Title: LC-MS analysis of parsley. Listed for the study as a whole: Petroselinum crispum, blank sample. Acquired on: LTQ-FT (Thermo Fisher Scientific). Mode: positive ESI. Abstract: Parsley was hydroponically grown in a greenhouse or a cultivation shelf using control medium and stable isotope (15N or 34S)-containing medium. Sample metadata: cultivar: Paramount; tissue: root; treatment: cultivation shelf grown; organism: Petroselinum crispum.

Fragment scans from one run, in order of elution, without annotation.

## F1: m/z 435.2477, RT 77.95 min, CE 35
strong (>30%): 417.1804 403.2839
medium (5-30%): 239.1411
weak (<5%): 418.3405 400.3540 399.3354 389.3661 275.2649 267.0856 187.1192 161.1061

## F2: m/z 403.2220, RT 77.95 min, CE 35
strong (>30%): 386.2976 385.2943 375.4040
medium (5-30%): 384.6778 368.2747 358.2884 357.4376 340.2482 333.3406 316.2260 290.2420 274.2938 257.2221 251.0688

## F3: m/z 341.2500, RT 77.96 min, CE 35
strong (>30%): 323.2481
weak (<5%): 305.3221 256.2914 231.1582 217.1044 161.0952 149.1422 135.0984 121.0967

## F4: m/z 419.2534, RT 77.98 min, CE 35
strong (>30%): 402.2777 401.3136 383.3234
medium (5-30%): 384.3000 373.3250 259.1917 239.1424 144.0280
weak (<5%): 391.4327 374.3230 356.2841 258.2657 210.0393 193.0954

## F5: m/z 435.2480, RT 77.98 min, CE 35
strong (>30%): 417.3111 403.2876
medium (5-30%): 416.6589 239.1894 161.1017
weak (<5%): 418.2103 400.2619 399.3690 391.3721 389.3499 267.0733 187.1028 144.0547

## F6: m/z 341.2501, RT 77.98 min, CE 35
strong (>30%): 323.2687
medium (5-30%): 247.2411
weak (<5%): 305.1882 231.1823 217.1433 149.1193 135.1218 121.1140 109.0283

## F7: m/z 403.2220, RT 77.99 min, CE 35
strong (>30%): 386.3820 385.3140 375.2245
medium (5-30%): 368.2840 358.3902 357.3694 340.3097 333.3162 316.3241 290.2460 274.2030 257.1847 251.1604 222.0877

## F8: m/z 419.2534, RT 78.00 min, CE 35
strong (>30%): 402.2973 401.3230 383.3481
medium (5-30%): 403.3281 385.4007 384.3285 374.3607 259.1694 239.1234 143.9852
weak (<5%): 373.3406 276.2864 258.2264 240.2086

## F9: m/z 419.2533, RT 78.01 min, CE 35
strong (>30%): 402.3619 401.2940 383.3296
medium (5-30%): 384.3146 373.3288 259.1775 239.1747 144.0509
weak (<5%): 391.4745 387.4091 374.3729 258.2215 225.1714 210.1163

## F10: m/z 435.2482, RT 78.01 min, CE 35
strong (>30%): 417.2640 403.2767
medium (5-30%): 418.2726 400.3464 275.2380 239.1482 187.1275 161.1275 144.0546
weak (<5%): 399.3729 391.3743 389.3034 267.2122 179.0006

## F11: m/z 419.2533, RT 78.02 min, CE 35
strong (>30%): 402.3012 401.3105 384.3361
medium (5-30%): 403.2764 385.3600 383.2904 374.3458 259.1773 239.1040 144.0364
weak (<5%): 391.3326 373.3263 276.2398 210.0942

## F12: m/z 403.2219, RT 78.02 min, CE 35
strong (>30%): 386.2680 385.3188 375.2854
medium (5-30%): 368.3361 358.3140 357.3568 340.2898 333.2875 283.3275 274.2370 257.2785 251.3001 225.2051 222.0654

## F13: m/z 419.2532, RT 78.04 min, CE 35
strong (>30%): 402.2700 401.3340 383.3500
medium (5-30%): 384.3298 373.3594 259.1767 258.1426 239.1452 144.0928
weak (<5%): 391.4006 374.3776 276.2418 222.1368 193.1637

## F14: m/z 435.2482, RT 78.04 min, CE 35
strong (>30%): 417.2257 403.2704
medium (5-30%): 418.2088 399.2775 389.4403 239.0984 187.0580 161.0584
weak (<5%): 400.3180 391.2944 275.2289 267.1946 179.0449 144.0076

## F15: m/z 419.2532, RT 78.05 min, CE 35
strong (>30%): 402.2762 401.3195 383.3449
medium (5-30%): 403.2789 385.3056 384.3194 374.3563 373.3419 259.2438 239.1453 144.0064
weak (<5%): 391.3197 276.2468 210.1673

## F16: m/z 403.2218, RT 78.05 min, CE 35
strong (>30%): 386.2950 385.3225 375.2016
medium (5-30%): 384.4604 368.2711 358.2825 357.2835 340.2829 283.3354 274.1667 259.2924 251.0742 225.0772 222.0716

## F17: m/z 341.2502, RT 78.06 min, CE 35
strong (>30%): 323.2689
weak (<5%): 305.3232 256.2794 247.2603 217.0692 161.0529 149.0174 146.9998 135.0875 121.0215 109.0901

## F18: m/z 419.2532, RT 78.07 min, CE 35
strong (>30%): 402.2832 401.2790 383.3224
medium (5-30%): 384.3163 373.3191 259.1961 239.1698 143.9951
weak (<5%): 374.2903 356.3147 276.2360 225.1235 210.1339 193.2484

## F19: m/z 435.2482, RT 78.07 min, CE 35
strong (>30%): 417.2294 403.2928
medium (5-30%): 418.3315 399.3421 239.1891 187.2187 161.1219
weak (<5%): 400.3864 391.2659 389.3217 275.2588 267.1996 179.0550 144.0437

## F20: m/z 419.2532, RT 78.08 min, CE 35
strong (>30%): 402.3183 401.3305 384.3180 383.3777
medium (5-30%): 403.3414 385.2848 374.3236 373.3464 259.2401 239.1255 144.0791
weak (<5%): 391.3771 276.2771 210.0942

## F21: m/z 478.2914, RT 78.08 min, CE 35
strong (>30%): 337.2872
weak (<5%): 460.3866

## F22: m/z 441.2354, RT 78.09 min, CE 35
strong (>30%): 424.3240 423.3074 409.3199 209.2012
medium (5-30%): 422.2487 413.2943 397.3885 367.8363 365.3773 290.1907 263.1699 248.1852 230.1006 167.0343

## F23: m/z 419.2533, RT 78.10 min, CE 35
strong (>30%): 402.3459 401.3226 383.2989
medium (5-30%): 384.3861 373.3289 259.1763 239.0844 144.0235
weak (<5%): 391.4432 374.4084 258.2678 222.0514 210.0399 193.1107

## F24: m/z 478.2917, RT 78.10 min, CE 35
strong (>30%): 337.3464
weak (<5%): 460.3806

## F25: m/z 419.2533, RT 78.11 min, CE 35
strong (>30%): 402.2898 401.3450 384.3664 383.3728
medium (5-30%): 403.2893 385.3330 374.2928 373.3456 259.2250 239.1197 144.0749
weak (<5%): 276.1583 210.1417 193.1776

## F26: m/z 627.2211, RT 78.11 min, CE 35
strong (>30%): 489.1536 351.1599
medium (5-30%): 609.3616 608.5714 591.2764 488.2474 365.2755
weak (<5%): 581.4063 506.0268 485.2822 471.2672 445.4325 368.3125 299.1088

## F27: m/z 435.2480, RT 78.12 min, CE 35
strong (>30%): 417.2860
medium (5-30%): 403.4506 400.3917 399.3260 239.2025 187.0535 161.1409 144.1299
weak (<5%): 418.3157 402.8418 389.3931 275.2671 267.1613 179.0988

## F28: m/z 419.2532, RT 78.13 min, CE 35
strong (>30%): 402.2740 401.3026 383.3080
medium (5-30%): 384.3906 373.3405 259.2000 239.1200 144.0900
weak (<5%): 391.3535 374.2960 276.1866 258.2077 210.1370 193.1795

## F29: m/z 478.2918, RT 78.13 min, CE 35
strong (>30%): 337.3434
weak (<5%): 460.2884

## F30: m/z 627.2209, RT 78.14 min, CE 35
strong (>30%): 489.0865 351.1373
medium (5-30%): 609.2802 591.3575 507.1430 365.2203
weak (<5%): 608.6183 505.9250 488.3463 471.1910 417.3754 368.1678 299.1176 297.2475

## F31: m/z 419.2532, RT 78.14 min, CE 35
strong (>30%): 402.2665 401.3139 384.3396 383.3510
medium (5-30%): 403.3687 385.2965 374.3304 373.3403 259.2230 239.1584 143.9502
weak (<5%): 391.3666 276.2369 240.0757

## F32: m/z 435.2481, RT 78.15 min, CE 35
strong (>30%): 417.2043
medium (5-30%): 403.2878 399.2402 389.3542 239.1077 187.0758 161.0406 144.0035
weak (<5%): 418.2210 400.3346 275.2041 267.2032 179.0924 170.0322

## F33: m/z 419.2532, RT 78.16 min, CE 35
strong (>30%): 402.2546 401.3134 383.2999
medium (5-30%): 384.3924 373.3145 259.1721 239.1136 144.0728
weak (<5%): 391.3758 374.2817 276.2213 258.2048 222.1882 210.1285

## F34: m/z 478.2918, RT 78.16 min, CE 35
strong (>30%): 337.2888
weak (<5%): 460.3286

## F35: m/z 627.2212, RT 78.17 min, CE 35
strong (>30%): 489.1240 351.2032
medium (5-30%): 609.2495 488.5029 471.2679 365.2020 299.1572
weak (<5%): 608.6013 591.3655 507.2478 506.2281 485.2469 463.3272 445.3172

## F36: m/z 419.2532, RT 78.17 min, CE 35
strong (>30%): 402.2875 401.3373 383.3571
medium (5-30%): 403.2976 385.3702 384.3580 374.3198 373.3463 259.2064 239.1485 144.0365
weak (<5%): 276.2141 258.2378 193.1933

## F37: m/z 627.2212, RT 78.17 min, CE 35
strong (>30%): 489.0145 351.1299
medium (5-30%): 609.2159 365.1276 299.1607
weak (<5%): 610.1885 591.2446 507.1064 490.1395 488.1766 485.3008 471.2786 352.2699

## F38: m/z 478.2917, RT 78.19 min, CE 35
strong (>30%): 337.3123
weak (<5%): 460.3046

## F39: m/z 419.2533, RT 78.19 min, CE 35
strong (>30%): 402.3595 401.3324 383.3504
medium (5-30%): 384.3287 373.3182 259.1756 239.1550 144.0746
weak (<5%): 374.4214 276.2705 258.3116 222.1721 210.0994 193.1875

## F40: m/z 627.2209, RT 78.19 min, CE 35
strong (>30%): 489.0916 351.1475
medium (5-30%): 609.2151 488.3740 471.2621 365.2536 299.2032
weak (<5%): 608.6054 591.3525 507.0193 485.2866 463.2734 445.2716

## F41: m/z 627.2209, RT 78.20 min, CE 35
strong (>30%): 489.0728 351.1653
medium (5-30%): 609.2377 488.4651 365.2393
weak (<5%): 591.2742 507.2321 503.2219 485.1857 471.2018 463.3515 417.3231 299.1680 241.1120

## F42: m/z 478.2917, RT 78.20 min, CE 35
strong (>30%): 337.3014
medium (5-30%): 338.3215
weak (<5%): 460.2871

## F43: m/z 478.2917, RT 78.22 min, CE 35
strong (>30%): 337.3400
weak (<5%): 460.3344

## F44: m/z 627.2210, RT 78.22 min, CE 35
strong (>30%): 489.0153 351.1550
medium (5-30%): 609.3194 471.2234 365.2682 299.1060
weak (<5%): 608.6040 591.3241 506.9402 503.1960 485.1759 445.2936 417.2364

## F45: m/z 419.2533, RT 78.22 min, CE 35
strong (>30%): 402.2491 401.3194 383.3272
medium (5-30%): 384.2704 373.3130 259.1689 239.1209 144.0985
weak (<5%): 391.3745 324.3381 258.1608 225.0664 210.0212 193.1593

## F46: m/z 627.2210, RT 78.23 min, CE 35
strong (>30%): 489.0187 351.1628
medium (5-30%): 609.2449 365.1929
weak (<5%): 591.2773 507.2139 506.4695 485.2770 471.3005 299.2297

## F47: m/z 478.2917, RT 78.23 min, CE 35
strong (>30%): 338.3849 337.3648
weak (<5%): 461.2536 460.3120

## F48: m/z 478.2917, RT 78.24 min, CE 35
strong (>30%): 337.3616
weak (<5%): 460.2319

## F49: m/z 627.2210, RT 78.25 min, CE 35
strong (>30%): 489.1295 351.1317
medium (5-30%): 609.2645 591.3735 488.5200 365.2935 299.2501
weak (<5%): 608.6617 507.1542 503.2491 485.3182 471.3073 463.4028 417.2421

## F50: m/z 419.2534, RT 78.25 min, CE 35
strong (>30%): 402.3330 401.2895 383.3275
medium (5-30%): 384.3078 373.3239 259.2270 239.1225 143.9569
weak (<5%): 374.2563 276.1518 258.2861 225.0136 209.9650 193.2020

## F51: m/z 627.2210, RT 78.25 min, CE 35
strong (>30%): 489.0747 351.1393
medium (5-30%): 609.2941 488.3516 471.2111 365.1713
weak (<5%): 608.6708 591.2988 507.0681 503.1666 485.1970 417.3278 299.2023

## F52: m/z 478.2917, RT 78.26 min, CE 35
strong (>30%): 337.3441
medium (5-30%): 338.3544
weak (<5%): 460.2302

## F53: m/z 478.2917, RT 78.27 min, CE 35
strong (>30%): 337.3264
weak (<5%): 460.3396

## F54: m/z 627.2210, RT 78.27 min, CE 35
strong (>30%): 489.1722 351.1261
medium (5-30%): 609.3323 488.4076 365.1105 299.2042
weak (<5%): 608.7147 591.4169 507.2116 485.3091 471.2762 463.4289

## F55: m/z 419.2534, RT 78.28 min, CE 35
strong (>30%): 402.2547 401.3098 383.3465
medium (5-30%): 384.3484 373.3139 259.2244 239.1257 144.0577
weak (<5%): 391.4339 374.3810 276.2958 258.2447 193.2152 192.1464

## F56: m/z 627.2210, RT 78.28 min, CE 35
strong (>30%): 489.0784 351.1509
medium (5-30%): 609.1522 488.4482 471.2204 365.2126 299.2075
weak (<5%): 591.3589 507.0522 503.1221 485.2484 463.3578 417.2300

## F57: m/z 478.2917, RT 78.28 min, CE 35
strong (>30%): 337.3280
medium (5-30%): 338.3421
weak (<5%): 460.2515

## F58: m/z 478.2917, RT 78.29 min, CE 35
strong (>30%): 337.3499
weak (<5%): 460.3636

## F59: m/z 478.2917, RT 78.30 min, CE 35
strong (>30%): 337.3221
medium (5-30%): 338.3495
weak (<5%): 460.2753

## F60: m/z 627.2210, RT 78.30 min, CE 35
strong (>30%): 489.0839 351.1406
medium (5-30%): 609.1888 488.4731 365.1720
weak (<5%): 591.3554 507.1371 503.2774 485.3381 471.2050 417.1990 299.1699
